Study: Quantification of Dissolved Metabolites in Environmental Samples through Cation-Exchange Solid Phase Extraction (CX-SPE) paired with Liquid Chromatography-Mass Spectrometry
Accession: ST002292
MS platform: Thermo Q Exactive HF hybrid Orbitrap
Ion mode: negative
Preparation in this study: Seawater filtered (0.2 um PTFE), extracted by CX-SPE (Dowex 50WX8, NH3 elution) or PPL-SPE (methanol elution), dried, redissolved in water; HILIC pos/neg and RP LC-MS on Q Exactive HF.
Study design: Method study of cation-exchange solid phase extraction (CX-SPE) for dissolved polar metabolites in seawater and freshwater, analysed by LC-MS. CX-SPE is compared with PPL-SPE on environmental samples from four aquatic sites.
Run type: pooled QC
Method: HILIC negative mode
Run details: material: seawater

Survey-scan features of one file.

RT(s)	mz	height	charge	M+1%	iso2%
727	131.082	8.1e4	-	-	-
727	119.946	7.6e4	-	-	-
727	174.088	6.9e4	-	-	-
727	227.182	4.5e4	-	-	-
728	61.116	1.6e5	-	-	-
728	94.997	4.7e4	-	-	-
728	233.155	3.6e4	-	-	-
728	320.896	3.5e4	-	-	-
728	136.942	3.5e4	-	-	-
730	132.029	2.1e5	-	-	-
733	189.078	2.6e5	-	-	-
733	96.008	2.5e5	-	-	-
733	179.057	2.5e5	-	-	-
733	161.045	2.5e5	-	-	-
733	173.083	2.5e5	-	-	-
733	202.073	2.4e5	-	-	-
733	146.072	2.4e5	-	-	-
733	137.035	2.4e5	-	-	-
733	93.008	2.4e5	-	-	-
733	128.034	2.3e5	-	-	-
733	172.062	2.3e5	-	-	-
733	111.019	2.3e5	-	-	-
733	97.040	2.3e5	-	-	-
733	200.094	2.2e5	-	-	-
733	113.035	2.2e5	-	-	-
733	125.035	2.0e5	-	-	-
733	119.024	2.0e5	-	-	-
733	160.062	2.0e5	-	-	-
733	108.056	1.9e5	-	-	-
733	178.062	1.9e5	-	-	-
733	88.987	1.8e5	-	-	-
733	160.051	1.8e5	-	-	-
733	127.051	1.7e5	-	-	-
733	152.046	1.6e5	-	-	-
733	201.078	1.6e5	-	-	-
733	84.019	1.6e5	-	-	-
733	184.062	1.6e5	-	-	-
733	216.089	1.6e5	-	-	-
733	110.024	1.5e5	-	-	-
733	80.916	1.5e5	-	-	-
